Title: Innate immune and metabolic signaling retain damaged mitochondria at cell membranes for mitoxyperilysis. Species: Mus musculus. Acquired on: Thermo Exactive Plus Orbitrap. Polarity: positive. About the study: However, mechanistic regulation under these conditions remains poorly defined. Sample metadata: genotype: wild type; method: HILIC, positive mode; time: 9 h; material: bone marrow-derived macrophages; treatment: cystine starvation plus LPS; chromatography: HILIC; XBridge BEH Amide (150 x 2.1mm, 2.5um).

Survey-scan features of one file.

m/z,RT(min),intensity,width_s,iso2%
230.2472,11.71,2.5e5,36,-
601.3331,11.75,1.9e6,12,-
623.3142,11.75,1.1e6,12,-
119.0350,11.75,8.5e5,12,-
341.3036,11.75,7.3e5,14,-
267.0579,11.75,4.1e5,26,-
137.0278,11.75,3.6e5,16,-
316.2106,11.75,3.1e5,12,-
581.3068,11.79,1.5e6,12,-
273.0833,11.79,1.5e6,23,-
245.0761,11.79,6.4e5,26,-
599.3175,11.79,6.1e5,9,-
205.1542,11.79,5.0e5,12,-
621.2994,11.79,4.0e5,19,-
272.0993,11.79,3.9e5,14,-
297.2889,11.79,3.0e5,14,-
736.5103,11.79,2.8e5,78,-
273.2163,11.79,2.5e5,17,-
179.1064,11.79,2.1e5,21,-
338.2790,11.83,1.9e6,9,-
226.1796,11.83,1.5e6,12,-
587.3538,11.83,1.3e6,12,-
281.2214,11.83,1.2e6,9,-
183.1489,11.83,7.1e5,14,-
174.0547,11.83,6.1e5,21,-
362.7576,11.83,5.3e5,12,-
190.1587,11.83,4.8e5,9,-
147.1126,11.83,2.4e5,168,-
137.0003,11.83,1.8e5,16,-
313.1535,11.87,2.5e6,16,-
137.0884,11.87,8.0e5,21,-
137.0040,11.87,5.8e5,16,-
164.1388,11.87,3.6e5,47,-
150.0580,11.87,3.1e5,12,-
110.0711,11.87,1.8e5,45,-
137.0642,11.91,8.9e5,21,-
210.1345,11.91,8.4e5,23,-
585.3381,11.91,7.2e5,12,-
139.0522,11.91,5.4e5,23,-
263.1050,11.91,3.4e5,14,-
205.0638,11.91,2.4e5,14,-
117.1384,11.91,2.3e5,45,-
67.0289,11.91,1.9e5,21,-
137.0034,11.95,8.0e5,16,-
106.0861,11.95,7.8e5,12,-
372.0765,11.95,6.6e5,30,-
555.2909,11.95,3.8e5,9,-
294.0991,11.95,3.7e5,28,-
237.1340,11.95,2.6e5,26,-
71.0121,11.95,2.3e5,23,-
69.0332,11.95,2.0e5,9,-
195.0986,11.99,2.4e6,26,-
295.0651,11.99,1.4e6,9,-
119.0350,11.99,1.2e6,14,-
257.1892,11.99,6.1e5,345,-
402.1254,11.99,3.7e5,12,-
405.1381,11.99,3.2e5,9,-
128.1067,11.99,2.4e5,14,-
563.9415,11.99,2.1e5,50,-
250.1039,12.02,1.8e6,12,-
184.1442,12.02,1.7e6,42,10
258.1596,12.02,8.3e5,9,-
154.1588,12.02,6.6e5,157,-
341.2937,12.02,6.3e5,7,-
362.1195,12.02,5.6e5,9,-
161.0918,12.02,5.2e5,21,-
559.3223,12.02,5.0e5,12,-
253.1905,12.02,4.7e5,9,-
345.0015,12.02,4.3e5,143,-
243.2059,12.02,3.7e5,9,-
247.0932,12.02,3.2e5,88,-
341.0074,12.02,2.9e5,119,-
178.0530,12.02,2.8e5,71,-
236.0774,12.02,2.6e5,21,-
199.1802,12.02,2.6e5,26,-
268.0520,12.02,2.2e5,19,-
181.9986,12.02,2.1e5,14,-
148.0965,12.02,2.0e5,14,-
128.0704,12.02,1.8e5,33,-
292.1434,12.06,1.0e6,9,-
367.1710,12.06,8.6e5,12,-
267.0913,12.06,6.9e5,26,-
329.1584,12.06,5.5e5,394,-
208.1693,12.06,5.4e5,16,-
501.0530,12.06,4.8e5,28,-
196.1693,12.06,4.8e5,12,-
352.1644,12.06,4.3e5,16,-
497.0587,12.06,4.0e5,42,-
473.1379,12.06,3.8e5,16,-
141.1385,12.06,3.2e5,119,-
136.0482,12.06,2.7e5,12,-
269.1891,12.06,2.2e5,57,-
123.0803,12.06,2.2e5,206,-
146.0809,12.06,2.0e5,28,-
290.0014,12.06,2.0e5,52,-
284.1343,12.10,1.9e6,26,-
73.0282,12.10,8.2e5,16,-
268.0572,12.10,4.3e5,21,-
249.1958,12.10,3.8e5,14,-
245.1893,12.10,3.3e5,283,-
